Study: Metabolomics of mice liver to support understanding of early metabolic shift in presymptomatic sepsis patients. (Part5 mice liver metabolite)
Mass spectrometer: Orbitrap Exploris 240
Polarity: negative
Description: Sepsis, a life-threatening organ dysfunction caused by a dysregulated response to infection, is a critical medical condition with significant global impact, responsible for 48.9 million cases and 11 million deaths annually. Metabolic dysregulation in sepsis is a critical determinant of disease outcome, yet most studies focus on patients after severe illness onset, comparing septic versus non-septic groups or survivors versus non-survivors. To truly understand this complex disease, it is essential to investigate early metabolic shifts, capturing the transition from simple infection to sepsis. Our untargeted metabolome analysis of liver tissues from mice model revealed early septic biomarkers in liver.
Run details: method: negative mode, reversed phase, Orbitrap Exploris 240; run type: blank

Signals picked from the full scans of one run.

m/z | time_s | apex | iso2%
224.896 | 513 | 5.0e5 | -
238.875 | 513 | 3.6e5 | -
297.153 | 514 | 2.2e6 | 4
234.924 | 514 | 5.0e5 | -
203.886 | 514 | 2.7e5 | -
365.140 | 514 | 1.5e5 | -
148.879 | 515 | 4.1e5 | -
217.866 | 516 | 9.2e5 | -
157.899 | 516 | 2.5e5 | -
163.847 | 516 | 1.3e5 | -
135.902 | 517 | 2.3e6 | -
215.868 | 517 | 1.4e6 | -
211.918 | 517 | 1.3e6 | -
137.899 | 517 | 7.7e5 | -
119.908 | 517 | 2.4e5 | -
133.907 | 517 | 1.5e5 | -
223.901 | 517 | 1.3e5 | -
225.897 | 517 | 2.1e6 | -
158.908 | 517 | 2.2e5 | -
159.897 | 517 | 1.5e5 | -
91.912 | 517 | 1.4e5 | -
226.892 | 519 | 1.8e5 | -
68.996 | 521 | 1.2e6 | -
219.863 | 521 | 1.7e5 | -
313.239 | 521 | 2.4e5 | -
129.867 | 525 | 1.5e5 | -
100.934 | 525 | 9.7e5 | -
100.934 | 527 | 1.8e6 | -
384.161 | 527 | 1.7e5 | -
102.949 | 528 | 4.2e5 | -
569.206 | 528 | 1.9e5 | -
255.929 | 528 | 1.3e5 | -
411.305 | 529 | 1.3e7 | 5
457.311 | 529 | 1.1e7 | 5
68.996 | 529 | 2.1e6 | -
556.228 | 529 | 1.8e6 | 10
479.293 | 529 | 1.3e6 | 6
525.299 | 529 | 1.1e6 | -
546.199 | 529 | 9.4e5 | 31
823.618 | 529 | 7.5e5 | 18
511.231 | 529 | 6.2e5 | -
547.281 | 529 | 4.6e5 | -
536.171 | 529 | 4.4e5 | 58
447.282 | 529 | 3.8e5 | 35
474.302 | 529 | 3.7e5 | -
657.161 | 529 | 2.9e5 | 23
845.601 | 529 | 2.7e5 | -
876.530 | 529 | 2.5e5 | -
693.211 | 529 | 2.5e5 | 34
540.234 | 529 | 2.3e5 | -
552.233 | 529 | 2.1e5 | 59
559.176 | 529 | 1.9e5 | 50
579.218 | 529 | 1.9e5 | -
559.236 | 529 | 1.9e5 | -
912.507 | 529 | 1.7e5 | -
615.268 | 529 | 1.6e5 | -
725.149 | 529 | 1.5e5 | -
403.953 | 529 | 1.5e5 | -
541.264 | 529 | 1.5e5 | -
624.215 | 529 | 1.4e5 | -
527.275 | 529 | 1.3e5 | -
625.224 | 529 | 3.2e5 | 30
421.227 | 529 | 2.1e5 | -
462.889 | 529 | 1.6e5 | -
446.161 | 531 | 2.0e5 | -
436.132 | 531 | 1.6e5 | 33
309.174 | 531 | 3.2e6 | 2
394.890 | 532 | 3.8e5 | -
521.991 | 536 | 2.8e5 | 50
532.020 | 536 | 7.5e5 | 23
311.169 | 538 | 4.3e6 | 4
379.156 | 538 | 2.7e5 | -
398.072 | 543 | 1.2e5 | -
353.200 | 544 | 2.1e6 | 4
408.101 | 544 | 2.5e5 | -
418.130 | 544 | 1.7e5 | -
436.132 | 545 | 9.1e5 | 29
446.161 | 545 | 8.6e5 | -
472.109 | 545 | 5.7e5 | 62
393.250 | 545 | 3.8e5 | -
459.139 | 545 | 2.5e5 | -
495.116 | 545 | 2.5e5 | 41
514.148 | 545 | 1.6e5 | -
100.934 | 546 | 1.9e6 | -
421.227 | 551 | 3.7e6 | 3
489.214 | 551 | 2.0e5 | -
397.227 | 552 | 1.0e6 | -
183.848 | 552 | 2.2e5 | -
149.887 | 552 | 2.1e5 | -
709.991 | 555 | 1.9e5 | -
373.204 | 555 | 1.5e5 | -
100.934 | 556 | 2.2e6 | -
398.072 | 556 | 7.9e5 | 54
408.101 | 556 | 4.6e5 | 28
421.079 | 556 | 2.3e5 | -
441.253 | 557 | 7.3e5 | -
485.279 | 561 | 4.6e5 | -
293.179 | 565 | 1.7e6 | 4
529.306 | 565 | 2.9e5 | -
461.160 | 566 | 1.3e5 | -
325.184 | 567 | 4.5e6 | 5
100.934 | 567 | 2.0e6 | -
393.172 | 567 | 2.7e5 | -
145.931 | 567 | 2.7e6 | -
573.332 | 569 | 2.1e5 | -
100.934 | 571 | 1.6e6 | -
617.358 | 572 | 1.3e5 | -
100.934 | 575 | 1.0e6 | -
185.845 | 575 | 1.2e5 | -
100.934 | 591 | 1.8e6 | -
337.206 | 597 | 7.4e5 | -
606.039 | 600 | 2.8e5 | 29
596.010 | 600 | 1.6e5 | 49
339.200 | 602 | 2.1e6 | 5
407.187 | 602 | 1.7e5 | -
68.996 | 603 | 1.3e6 | -
328.098 | 603 | 3.1e5 | -
100.934 | 606 | 2.2e6 | -
100.934 | 613 | 1.0e6 | -
381.232 | 615 | 4.3e5 | -
219.951 | 616 | 1.3e5 | -
100.934 | 617 | 2.1e6 | -
68.996 | 618 | 1.3e6 | -
102.949 | 620 | 3.9e5 | -
100.934 | 623 | 1.1e6 | -
425.258 | 628 | 2.4e5 | -
469.285 | 636 | 1.6e5 | -
68.996 | 638 | 1.2e6 | -
100.934 | 641 | 2.1e6 | -
100.934 | 646 | 2.2e6 | -
68.996 | 653 | 1.2e6 | -
100.934 | 661 | 1.1e6 | -
223.901 | 662 | 1.5e5 | -
529.803 | 663 | 3.1e6 | -
515.824 | 663 | 1.0e6 | -
527.808 | 663 | 6.5e5 | -
525.808 | 663 | 5.2e5 | -
502.780 | 663 | 4.7e5 | -
455.803 | 663 | 3.4e5 | -
660.710 | 663 | 3.3e5 | -
498.787 | 663 | 2.6e5 | -
384.161 | 663 | 1.9e5 | -
597.790 | 663 | 1.7e5 | -
145.931 | 663 | 5.1e6 | -
100.934 | 663 | 3.2e6 | -
129.936 | 663 | 1.9e6 | 3
500.785 | 663 | 1.2e6 | -
352.853 | 663 | 6.8e5 | -
146.923 | 663 | 3.6e5 | -
115.921 | 663 | 2.7e5 | -
99.926 | 663 | 2.2e5 | -
219.951 | 663 | 2.0e5 | -
132.923 | 663 | 2.0e5 | -
340.858 | 663 | 2.0e5 | -
338.874 | 663 | 2.0e5 | -
130.936 | 663 | 1.6e5 | -
98.939 | 663 | 1.5e5 | -
342.855 | 663 | 1.2e5 | -
135.902 | 665 | 3.0e6 | -
123.902 | 666 | 2.8e5 | -
102.934 | 666 | 2.4e5 | -
148.919 | 666 | 1.5e5 | -
100.934 | 668 | 1.0e6 | -
100.934 | 676 | 2.3e6 | -
223.901 | 676 | 1.2e5 | -
100.934 | 686 | 2.1e6 | -
130.944 | 686 | 2.7e5 | -
145.931 | 688 | 2.9e6 | -
223.901 | 688 | 1.4e5 | -
68.996 | 694 | 1.2e6 | -
100.934 | 696 | 2.0e6 | -
100.934 | 706 | 8.6e5 | -
223.901 | 707 | 1.3e5 | -
100.934 | 709 | 2.1e6 | -
100.934 | 717 | 2.3e6 | -
145.931 | 720 | 3.1e6 | -
100.934 | 726 | 2.4e6 | -
219.951 | 733 | 1.3e5 | -
100.934 | 736 | 2.2e6 | -
123.902 | 740 | 2.4e5 | -
135.902 | 740 | 3.0e6 | -
223.901 | 740 | 1.4e5 | -
100.934 | 741 | 1.9e6 | -
68.996 | 748 | 1.2e6 | -
100.934 | 750 | 2.1e6 | -
100.934 | 757 | 2.1e6 | -
68.996 | 758 | 1.2e6 | -
100.934 | 767 | 2.3e6 | -
125.873 | 767 | 1.6e6 | -
223.901 | 770 | 1.4e5 | -
219.951 | 770 | 1.2e5 | -
68.996 | 776 | 1.2e6 | -
219.951 | 776 | 1.2e5 | -
125.873 | 777 | 1.7e6 | -
100.934 | 779 | 9.0e5 | -
100.934 | 786 | 2.4e6 | -
223.901 | 786 | 1.2e5 | -
100.934 | 796 | 2.3e6 | -
68.996 | 802 | 1.1e6 | -
219.951 | 803 | 1.3e5 | -
